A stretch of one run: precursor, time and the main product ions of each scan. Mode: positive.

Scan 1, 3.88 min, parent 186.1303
|No.|Peak m/z|INTENSITY|
|-----|-----|-----|
|1|95.0213|5|
|2|127.0949|7|
|3|145.1025|16|
|4|161.9664|4|
|5|163.0798|5|
|6|163.1135|100|
|7|164.1190|6|
|8|167.1067|9|
|9|181.1244|14|
|10|181.9471|6|
|11|182.1252|6|
|12|186.1291|29|

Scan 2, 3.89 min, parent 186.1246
|No.|Peak m/z|INTENSITY|
|-----|-----|-----|
|1|75.0272|7|
|2|91.0537|6|
|3|93.0367|7|
|4|99.0634|7|
|5|126.0668|5|
|6|127.0932|4|
|7|145.0985|17|
|8|162.0043|7|
|9|163.1116|100|
|10|163.9433|7|
|11|164.1164|6|
|12|168.1055|5|
|13|181.1251|52|
|14|182.1235|7|

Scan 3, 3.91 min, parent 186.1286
|No.|Peak m/z|INTENSITY|
|-----|-----|-----|
|1|115.0591|6|
|2|127.0921|7|
|3|140.9959|5|
|4|160.9682|7|
|5|163.1143|100|
|6|164.1200|14|
|7|167.1123|5|
|8|180.0198|5|
|9|181.1235|38|
|10|181.9490|7|
|11|182.1194|4|
|12|186.1287|70|

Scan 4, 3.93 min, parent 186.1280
|No.|Peak m/z|INTENSITY|
|-----|-----|-----|
|1|84.9570|4|
|2|99.0612|5|
|3|127.0953|14|
|4|143.0836|6|
|5|145.1061|15|
|6|163.1139|94|
|7|164.1157|22|
|8|181.1250|40|
|9|181.9558|5|
|10|186.1316|100|

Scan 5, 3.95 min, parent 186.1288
|No.|Peak m/z|INTENSITY|
|-----|-----|-----|
|1|89.9375|6|
|2|93.0346|9|
|3|107.0541|10|
|4|127.0885|7|
|5|145.0990|18|
|6|152.0004|9|
|7|163.1143|100|
|8|164.1102|18|
|9|181.1252|36|
|10|182.1309|8|

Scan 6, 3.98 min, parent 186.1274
|No.|Peak m/z|INTENSITY|
|-----|-----|-----|
|1|79.0220|4|
|2|127.0963|7|
|3|145.1023|9|
|4|163.1135|100|
|5|164.1175|13|
|6|165.1208|4|
|7|181.1258|25|

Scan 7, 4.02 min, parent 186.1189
|No.|Peak m/z|INTENSITY|
|-----|-----|-----|
|1|95.0167|5|
|2|103.0594|8|
|3|113.0259|4|
|4|127.0933|13|
|5|141.0478|4|
|6|145.1015|18|
|7|163.1160|100|
|8|164.1148|13|
|9|181.1238|21|

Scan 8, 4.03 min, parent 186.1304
|No.|Peak m/z|INTENSITY|
|-----|-----|-----|
|1|79.0195|10|
|2|127.0903|13|
|3|145.0980|10|
|4|163.1150|100|
|5|164.1147|25|
|6|177.0169|6|
|7|181.1216|30|
|8|181.9457|7|
|9|186.1281|53|

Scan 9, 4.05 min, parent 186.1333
|No.|Peak m/z|INTENSITY|
|-----|-----|-----|
|1|83.0859|4|
|2|98.9694|4|
|3|115.9994|5|
|4|127.0949|11|
|5|144.0600|5|
|6|145.1077|6|
|7|157.1263|7|
|8|159.0235|7|
|9|163.1130|96|
|10|164.1179|11|
|11|181.1249|50|
|12|183.9544|4|
|13|186.1301|100|

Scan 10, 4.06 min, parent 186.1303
|No.|Peak m/z|INTENSITY|
|-----|-----|-----|
|1|79.0211|4|
|2|90.0402|6|
|3|93.0363|7|
|4|99.0657|5|
|5|107.0469|5|
|6|108.0515|5|
|7|127.0906|6|
|8|145.1046|27|
|9|146.1035|5|
|10|161.0995|8|
|11|163.0677|5|
|12|163.1141|100|
|13|164.0894|4|
|14|164.1181|5|
|15|165.1168|5|
|16|180.1174|4|
|17|181.1242|41|
|18|182.1243|5|
|19|186.1311|78|

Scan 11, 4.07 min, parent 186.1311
|No.|Peak m/z|INTENSITY|
|-----|-----|-----|
|1|89.0416|5|
|2|93.0313|5|
|3|123.1168|4|
|4|125.0327|5|
|5|127.0930|7|
|6|135.0851|8|
|7|145.1058|14|
|8|163.1143|100|
|9|164.1195|4|
|10|167.1099|4|
|11|181.1236|36|
|12|186.1308|62|

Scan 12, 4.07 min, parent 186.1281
|No.|Peak m/z|INTENSITY|
|-----|-----|-----|
|1|81.0711|8|
|2|89.0400|6|
|3|93.0353|13|
|4|123.1194|4|
|5|127.0962|23|
|6|141.0587|5|
|7|145.1042|36|
|8|163.1160|100|
|9|164.1250|8|
|10|165.1215|9|
|11|167.1098|6|
|12|181.1291|34|
|13|181.9495|6|

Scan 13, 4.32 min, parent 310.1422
|No.|Peak m/z|INTENSITY|
|-----|-----|-----|
|1|105.0354|8|
|2|148.1144|31|
|3|149.1162|7|
|4|197.2223|5|
|5|201.1538|8|
|6|222.1222|4|
|7|228.0028|6|
|8|233.1689|8|
|9|242.0791|6|
|10|308.1451|9|
|11|310.1380|100|

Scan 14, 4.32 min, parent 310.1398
|No.|Peak m/z|INTENSITY|
|-----|-----|-----|
|1|148.1105|21|
|2|153.0777|6|
|3|171.1332|4|
|4|195.1032|9|
|5|216.1384|7|
|6|249.1602|4|
|7|275.2009|7|
|8|290.8857|4|
|9|291.1632|9|
|10|291.2018|8|
|11|293.1979|5|
|12|310.1426|100|

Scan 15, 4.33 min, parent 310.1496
|No.|Peak m/z|INTENSITY|
|-----|-----|-----|
|1|109.0994|58|
|2|148.1114|100|
|3|149.1137|58|
|4|153.0981|28|
|5|155.0672|29|
|6|193.0947|32|
|7|206.0355|38|
|8|212.1006|47|
|9|236.0375|25|
|10|266.1557|39|
|11|275.2213|19|
|12|306.1081|13|

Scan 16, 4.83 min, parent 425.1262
|No.|Peak m/z|INTENSITY|
|-----|-----|-----|
|1|121.0666|14|
|2|131.0822|23|
|3|167.0664|8|
|4|181.0441|8|
|5|191.1407|21|
|6|280.1532|4|
|7|293.2018|12|
|8|351.2138|8|
|9|367.1684|10|
|10|372.1825|13|
|11|383.0034|16|
|12|395.0695|48|
|13|396.0673|11|
|14|397.0717|7|
|15|410.0973|21|
|16|425.1263|100|

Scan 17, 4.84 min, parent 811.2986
|No.|Peak m/z|INTENSITY|
|-----|-----|-----|
|1|409.1622|100|
|2|410.1654|21|
|3|411.1707|4|
|4|425.1332|19|
|5|426.1341|6|

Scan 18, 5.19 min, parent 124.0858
|No.|Peak m/z|INTENSITY|
|-----|-----|-----|
|1|124.0384|30|
|2|124.0880|100|
|3|124.2998|4|

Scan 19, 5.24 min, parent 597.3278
|No.|Peak m/z|INTENSITY|
|-----|-----|-----|
|1|97.0993|7|
|2|179.2189|3|
|3|199.0897|7|
|4|225.1027|5|
|5|225.1430|6|
|6|227.1287|6|
|7|269.9675|8|
|8|299.2087|5|
|9|323.1683|8|
|10|363.9694|8|
|11|374.1542|12|
|12|404.2587|3|
|13|409.2221|9|
|14|409.8051|5|
|15|410.2277|4|
|16|410.4165|4|
|17|454.7844|5|
|18|455.2163|5|
|19|476.9778|3|
|20|520.1520|4|
|21|549.3470|4|
|22|566.8121|5|
|23|570.0598|5|
|24|579.3455|7|
|25|581.3271|8|
|26|583.3043|3|
|27|594.3408|5|
|28|597.3237|100|

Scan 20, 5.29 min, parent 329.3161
|No.|Peak m/z|INTENSITY|
|-----|-----|-----|
|1|102.0911|4|
|2|195.1779|5|
|3|203.1255|5|
|4|265.1304|4|
|5|267.2289|5|
|6|268.2609|100|
|7|269.2667|25|
|8|329.3158|89|

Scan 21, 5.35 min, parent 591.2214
|No.|Peak m/z|INTENSITY|
|-----|-----|-----|
|1|89.0595|10|
|2|137.0565|83|
|3|145.0667|10|
|4|151.0741|10|
|5|161.0565|10|
|6|165.1586|10|
|7|175.0731|19|
|8|176.0771|11|
|9|189.0960|10|
|10|192.1165|12|
|11|201.0512|14|
|12|203.1083|39|
|13|204.1118|55|
|14|205.0459|33|
|15|206.0516|11|
|16|244.9005|10|
|17|247.0590|100|
|18|248.0644|17|
|19|263.0955|10|
|20|265.0832|22|
|21|299.1082|9|
|22|305.1621|8|
|23|307.1558|11|
|24|309.2087|12|
|25|327.1590|61|
|26|328.1612|24|
|27|351.1079|15|
|28|353.2053|10|
|29|365.1451|9|
|30|370.0997|10|
|31|449.2632|12|
|32|463.1408|13|
|33|538.3276|8|
|34|575.2896|12|
|35|589.3417|14|
|36|591.2277|17|

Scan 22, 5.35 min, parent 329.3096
|No.|Peak m/z|INTENSITY|
|-----|-----|-----|
|1|91.0523|9|
|2|137.0573|8|
|3|148.9885|37|
|4|189.1108|6|
|5|195.1341|8|
|6|207.1333|6|
|7|221.1924|4|
|8|268.2631|100|
|9|269.2685|45|
|10|277.2163|12|
|11|295.2150|6|
|12|329.3145|87|

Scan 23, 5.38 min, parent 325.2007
|No.|Peak m/z|INTENSITY|
|-----|-----|-----|
|1|99.0798|19|
|2|99.1197|20|
|3|99.9722|21|
|4|113.1294|6|
|5|120.9965|30|
|6|139.0048|86|
|7|140.0072|16|
|8|151.0818|22|
|9|157.0149|100|
|10|158.0206|17|
|11|176.0765|23|
|12|195.1394|9|
|13|211.0916|19|
|14|235.1999|22|
|15|263.1928|17|
|16|267.1490|15|
|17|270.1194|20|
|18|281.1188|20|
|19|299.1573|16|
|20|307.2058|20|
|21|323.1346|25|
|22|323.1552|27|
|23|323.3622|5|

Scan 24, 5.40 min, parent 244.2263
|No.|Peak m/z|INTENSITY|
|-----|-----|-----|
|1|109.1036|10|
|2|124.1160|5|
|3|183.1730|1|
|4|197.1286|6|
|5|219.8843|8|
|6|221.0692|4|
|7|227.2082|8|
|8|244.2241|100|

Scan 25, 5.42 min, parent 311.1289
|No.|Peak m/z|INTENSITY|
|-----|-----|-----|
|1|142.9409|66|
|2|153.0786|64|
|3|253.1456|100|
|4|293.2200|89|

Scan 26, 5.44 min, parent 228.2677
|No.|Peak m/z|INTENSITY|
|-----|-----|-----|
|1|205.9235|2|
|2|228.2683|100|

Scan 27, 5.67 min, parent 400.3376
|No.|Peak m/z|INTENSITY|
|-----|-----|-----|
|1|120.0997|8|
|2|183.0982|9|
|3|229.0159|7|
|4|238.0331|6|
|5|256.9728|6|
|6|280.2032|10|
|7|281.2468|100|
|8|282.2542|35|
|9|296.2932|22|
|10|299.1449|7|
|11|354.2833|8|
|12|379.1419|4|
|13|379.9104|6|
|14|400.3411|92|

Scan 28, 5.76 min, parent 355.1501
|No.|Peak m/z|INTENSITY|
|-----|-----|-----|
|1|117.0705|19|
|2|119.0465|50|
|3|183.0452|10|
|4|195.1026|8|
|5|199.0414|20|
|6|236.1673|29|
|7|259.1449|15|
|8|276.8361|13|
|9|297.2061|18|
|10|307.1990|25|
|11|313.1866|51|
|12|314.1914|23|
|13|321.2329|10|
|14|331.1908|93|
|15|331.3035|56|
|16|332.2964|28|
|17|337.2603|10|
|18|339.1568|20|
|19|353.2272|20|
|20|353.2621|40|
|21|355.1512|100|

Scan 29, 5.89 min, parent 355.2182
|No.|Peak m/z|INTENSITY|
|-----|-----|-----|
|1|99.0739|6|
|2|107.0721|100|
|3|108.0718|13|
|4|123.0454|18|
|5|187.0220|23|
|6|188.0302|11|
|7|193.0772|10|
|8|229.0733|11|
|9|230.1366|9|
|10|249.0617|14|
|11|275.2575|29|
|12|278.1469|5|
|13|281.2515|14|
|14|296.3064|8|
|15|331.2972|22|
|16|332.3151|14|
|17|339.2609|13|
|18|349.3308|8|
|19|353.1683|4|
|20|353.2627|10|
|21|355.2212|21|

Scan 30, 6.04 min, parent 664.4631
|No.|Peak m/z|INTENSITY|
|-----|-----|-----|
|1|115.0710|4|
|2|121.0690|5|
|3|123.0796|5|
|4|133.0821|20|
|5|147.0772|4|
|6|155.1341|7|
|7|177.1112|4|
|8|178.1343|4|
|9|183.1439|5|
|10|191.1446|6|
|11|250.1461|5|
|12|265.1541|7|
|13|277.2309|7|
|14|278.2265|11|
|15|290.1684|5|
|16|303.2361|4|
|17|309.2840|6|
|18|310.9967|6|
|19|311.1544|5|
|20|372.1602|4|
|21|413.9207|5|
|22|422.2372|4|
|23|432.2431|4|
|24|435.2224|4|
|25|437.2571|6|
|26|469.3164|5|
|27|485.1846|6|
|28|486.3004|5|
|29|505.3155|5|
|30|591.3945|7|
|31|601.3922|6|
|32|617.0187|5|
|33|647.4346|13|
|34|661.4330|5|
|35|662.3720|5|
|36|664.4634|100|

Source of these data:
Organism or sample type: Homo sapiens
Mass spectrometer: maXis
Preparation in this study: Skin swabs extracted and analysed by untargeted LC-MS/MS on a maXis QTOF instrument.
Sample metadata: material: skin swab; clinical group: psoriasis
Data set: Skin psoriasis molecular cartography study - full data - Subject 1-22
